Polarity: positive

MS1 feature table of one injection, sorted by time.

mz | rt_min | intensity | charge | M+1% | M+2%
254.997 | 1.74 | 5.0e3 | - | - | -
171.993 | 1.74 | 3.5e3 | - | - | -
147.989 | 1.74 | 3.1e3 | - | - | -
203.034 | 1.75 | 2.1e4 | - | - | -
257.979 | 1.75 | 1.4e4 | - | - | -
293.073 | 1.77 | 3.2e3 | - | - | -
134.117 | 1.77 | 2.0e4 | - | - | -
250.077 | 1.77 | 3.9e3 | 1 | 16 | -
308.954 | 1.78 | 3.5e3 | - | - | -
272.936 | 1.78 | 4.6e3 | - | - | -
250.080 | 1.78 | 4.2e3 | 1 | 15 | -
920.278 | 1.80 | 4.6e3 | 2 | 74 | -
275.984 | 1.80 | 3.3e3 | - | - | -
255.942 | 1.82 | 1.2e4 | - | - | -
239.966 | 1.84 | 4.4e3 | - | - | -
258.133 | 1.85 | 3.5e3 | - | - | -
323.181 | 1.86 | 4.3e3 | 2 | 33 | -
351.165 | 1.86 | 3.9e3 | 2 | 35 | -
355.038 | 1.87 | 1.2e4 | 2 | 27 | -
653.108 | 1.87 | 9.8e3 | 1 | 20 | -
630.084 | 1.87 | 7.1e3 | 1 | 23 | -
346.531 | 1.87 | 3.7e3 | - | - | -
375.551 | 1.87 | 3.5e3 | - | - | -
668.028 | 1.87 | 3.4e3 | - | - | -
334.520 | 1.87 | 3.0e3 | - | - | -
346.034 | 1.87 | 1.6e4 | - | - | -
327.059 | 1.87 | 1.3e4 | 2 | 25 | -
136.061 | 1.87 | 1.2e4 | - | - | -
112.050 | 1.87 | 1.0e4 | - | - | -
388.011 | 1.87 | 4.7e3 | 2 | 30 | -
397.014 | 1.87 | 4.4e3 | 2 | 26 | -
338.047 | 1.87 | 4.1e3 | 2 | 43 | -
167.012 | 1.88 | 9.1e3 | - | - | -
556.005 | 1.88 | 3.7e3 | 1 | 18 | -
335.058 | 1.88 | 3.6e3 | - | - | -
124.086 | 1.88 | 3.1e3 | - | - | -
691.066 | 1.88 | 3.1e3 | - | - | -
152.056 | 1.88 | 2.1e4 | - | - | -
669.105 | 1.88 | 1.3e4 | 1 | 21 | -
354.030 | 1.88 | 1.2e4 | 2 | 25 | -
550.115 | 1.88 | 9.5e3 | 1 | 25 | -
294.538 | 1.88 | 4.5e3 | 2 | 28 | -
153.040 | 1.88 | 4.2e3 | - | - | -
588.063 | 1.88 | 3.1e3 | - | - | -
391.671 | 1.89 | 4.8e3 | 2 | 37 | -
738.375 | 1.89 | 1.1e4 | 1 | 28 | -
358.701 | 1.89 | 5.4e3 | - | - | -
716.390 | 1.90 | 1.1e4 | 1 | 31 | -
654.095 | 1.90 | 4.7e3 | 1 | 26 | -
272.021 | 1.90 | 4.0e3 | - | - | -
245.061 | 1.90 | 4.0e3 | - | - | -
95.049 | 1.91 | 2.3e4 | 1 | 7 | -
118.064 | 1.91 | 1.9e4 | - | - | -
149.060 | 1.91 | 1.6e4 | 1 | 10 | -
369.113 | 1.91 | 1.3e4 | - | - | -
267.029 | 1.91 | 1.2e4 | - | - | -
333.991 | 1.91 | 1.2e4 | 1 | 13 | -
263.071 | 1.91 | 8.5e3 | - | - | -
102.046 | 1.91 | 8.2e3 | - | - | -
91.054 | 1.91 | 7.8e3 | - | - | -
204.035 | 1.91 | 7.1e3 | 1 | 11 | -
119.072 | 1.91 | 6.7e3 | - | - | -
302.000 | 1.91 | 6.2e3 | - | - | -
234.059 | 1.91 | 5.8e3 | - | - | -
93.069 | 1.91 | 4.7e3 | - | - | -
453.066 | 1.91 | 4.4e3 | 1 | 19 | -
352.001 | 1.91 | 4.3e3 | - | - | -
77.039 | 1.91 | 3.7e3 | - | - | -
391.094 | 1.91 | 3.3e3 | - | - | -
572.136 | 1.91 | 3.2e3 | - | - | -
210.051 | 1.91 | 3.2e3 | - | - | -
491.585 | 1.92 | 3.1e3 | 2 | 36 | -
306.050 | 1.93 | 4.9e3 | - | - | -
573.142 | 1.93 | 4.1e3 | - | - | -
367.150 | 1.93 | 8.6e3 | - | - | -
385.342 | 1.93 | 5.0e3 | 1 | 28 | -
462.100 | 1.93 | 3.2e3 | - | - | -
336.069 | 1.94 | 1.1e4 | 1 | 12 | -
440.088 | 1.94 | 4.5e3 | 2 | 46 | -
200.144 | 1.94 | 3.1e3 | - | - | -
443.774 | 1.94 | 5.5e3 | - | - | -
454.760 | 1.94 | 3.9e3 | - | - | -
465.754 | 1.94 | 3.2e3 | 2 | 46 | -
195.958 | 1.94 | 3.1e3 | - | - | -
593.301 | 1.95 | 1.3e4 | 1 | 25 | -
364.704 | 1.96 | 4.2e3 | - | - | -
240.102 | 1.96 | 6.3e3 | 1 | 21 | -
250.093 | 1.97 | 1.6e4 | - | - | -
347.215 | 1.97 | 4.4e3 | - | - | -
488.236 | 1.97 | 1.3e4 | 1 | 22 | -
574.129 | 1.97 | 1.2e4 | 1 | 19 | -
346.962 | 1.97 | 5.5e3 | 2 | 36 | -
306.542 | 1.97 | 5.3e3 | - | - | -
335.514 | 1.97 | 3.5e3 | 3 | 64 | -
552.741 | 1.98 | 4.4e3 | 2 | 52 | -
263.596 | 1.98 | 3.4e3 | 2 | 32 | -
509.219 | 1.99 | 1.1e4 | 2 | 45 | -
408.222 | 1.99 | 9.5e3 | 2 | 38 | -
487.236 | 1.99 | 6.5e3 | 2 | 50 | -
377.144 | 1.99 | 6.4e3 | 1 | 15 | -
520.212 | 1.99 | 4.0e3 | 2 | 47 | -
265.080 | 1.99 | 3.3e3 | - | - | -
221.093 | 2.00 | 7.8e3 | - | - | -
364.874 | 2.01 | 9.2e3 | 3 | 54 | -
88.953 | 2.02 | 2.0e4 | - | - | -
416.217 | 2.02 | 1.7e4 | - | - | -
198.942 | 2.02 | 1.5e4 | - | - | -
188.919 | 2.02 | 8.9e3 | - | - | -
100.112 | 2.02 | 6.4e3 | - | - | -
368.849 | 2.02 | 6.0e3 | - | - | -
77.039 | 2.02 | 5.5e3 | - | - | -
280.098 | 2.02 | 5.2e3 | - | - | -
86.097 | 2.02 | 3.4e3 | - | - | -
257.979 | 2.02 | 1.2e4 | - | - | -
381.702 | 2.02 | 6.0e3 | - | - | -
231.907 | 2.02 | 3.9e3 | - | - | -
282.907 | 2.02 | 3.4e3 | - | - | -
271.913 | 2.02 | 3.3e3 | - | - | -
236.070 | 2.03 | 5.5e3 | - | - | -
430.227 | 2.04 | 7.5e3 | 1 | 23 | -
334.650 | 2.04 | 6.5e3 | 2 | 33 | -
630.344 | 2.04 | 6.1e3 | 1 | 31 | -
239.966 | 2.04 | 5.7e3 | - | - | -
272.936 | 2.04 | 5.6e3 | - | - | -
274.965 | 2.04 | 4.6e3 | - | - | -
446.200 | 2.04 | 4.0e3 | 2 | 49 | -
348.104 | 2.04 | 3.4e3 | - | - | -
221.090 | 2.05 | 5.5e3 | - | - | -
324.679 | 2.05 | 3.3e3 | 2 | 28 | -
472.238 | 2.06 | 3.6e3 | - | - | -
271.916 | 2.06 | 3.2e3 | - | - | -
438.742 | 2.06 | 3.0e3 | - | - | -
257.975 | 2.06 | 1.2e4 | 1 | 19 | -
118.122 | 2.06 | 6.4e3 | - | - | -
358.695 | 2.07 | 6.7e3 | - | - | -
239.966 | 2.07 | 6.1e3 | 1 | 21 | -
446.905 | 2.07 | 4.9e3 | 3 | 67 | -
331.135 | 2.10 | 6.3e3 | - | - | -
375.876 | 2.10 | 3.6e3 | - | - | -
383.025 | 2.10 | 3.1e3 | - | - | -
195.122 | 2.11 | 1.0e4 | - | - | -
233.077 | 2.11 | 5.7e3 | - | - | -
377.688 | 2.13 | 3.2e3 | - | - | -
384.115 | 2.14 | 1.3e4 | 1 | 15 | -
327.160 | 2.14 | 4.9e3 | 2 | 41 | -
258.130 | 2.14 | 3.2e3 | - | - | -
347.850 | 2.15 | 1.6e4 | 3 | 55 | -
406.200 | 2.15 | 8.8e3 | 2 | 33 | -
407.212 | 2.15 | 5.4e3 | 2 | 31 | -
247.128 | 2.15 | 5.0e3 | - | - | -
360.499 | 2.15 | 5.0e3 | 3 | 50 | -
271.920 | 2.15 | 3.2e3 | - | - | -
425.175 | 2.15 | 3.1e3 | 2 | 53 | -
521.270 | 2.16 | 1.2e4 | 1 | 17 | -
344.684 | 2.16 | 8.0e3 | - | - | -
540.244 | 2.16 | 3.1e3 | 2 | 54 | -
501.141 | 2.16 | 1.1e4 | 2 | 42 | -
400.124 | 2.16 | 3.4e3 | 1 | 23 | -
202.012 | 2.17 | 6.8e3 | - | - | -
70.012 | 2.17 | 5.8e3 | - | - | -
139.018 | 2.18 | 1.3e4 | - | - | -
506.460 | 2.18 | 5.0e3 | - | - | -
506.260 | 2.18 | 3.7e3 | - | - | -
506.662 | 2.18 | 3.5e3 | - | - | -
257.975 | 2.18 | 1.1e4 | - | - | -
218.151 | 2.18 | 5.9e3 | - | - | -
267.169 | 2.19 | 6.3e3 | - | - | -
355.673 | 2.19 | 4.7e3 | - | - | -
207.110 | 2.20 | 9.4e3 | 1 | 10 | -
128.019 | 2.20 | 2.0e4 | - | - | -
384.555 | 2.20 | 5.0e3 | 3 | 69 | -
271.913 | 2.20 | 3.3e3 | - | - | -
334.159 | 2.22 | 9.9e3 | 1 | 16 | -
419.698 | 2.22 | 3.3e3 | - | - | -
403.563 | 2.22 | 3.0e3 | 3 | 77 | -
593.327 | 2.22 | 2.0e4 | 1 | 26 | -
446.259 | 2.22 | 1.4e4 | 1 | 20 | -
316.142 | 2.22 | 1.3e4 | 2 | 33 | -
236.070 | 2.22 | 5.3e3 | - | - | -
402.190 | 2.22 | 5.0e3 | - | - | -
729.412 | 2.23 | 1.4e4 | 1 | 36 | 8
373.199 | 2.23 | 6.3e3 | 2 | 40 | -
345.213 | 2.23 | 5.6e3 | 2 | 30 | -
392.169 | 2.23 | 3.1e3 | - | - | -
282.907 | 2.23 | 3.0e3 | - | - | -
384.184 | 2.23 | 1.9e4 | 2 | 35 | -
517.260 | 2.23 | 1.8e4 | 1 | 22 | -
630.344 | 2.23 | 6.2e3 | - | - | -
256.459 | 2.23 | 5.0e3 | - | - | -
356.207 | 2.23 | 4.4e3 | - | - | -
403.158 | 2.23 | 3.1e3 | - | - | -
391.190 | 2.24 | 1.0e4 | 2 | 42 | -
410.163 | 2.24 | 3.4e3 | - | - | -
185.022 | 2.25 | 1.2e4 | - | - | -
420.257 | 2.25 | 8.4e3 | - | - | -
426.708 | 2.25 | 3.3e3 | 2 | 56 | -
391.227 | 2.26 | 1.5e4 | 3 | 61 | -
380.209 | 2.26 | 5.4e3 | 2 | 34 | -
586.338 | 2.26 | 3.9e3 | 2 | 61 | -
476.760 | 2.27 | 1.2e4 | 2 | 47 | -
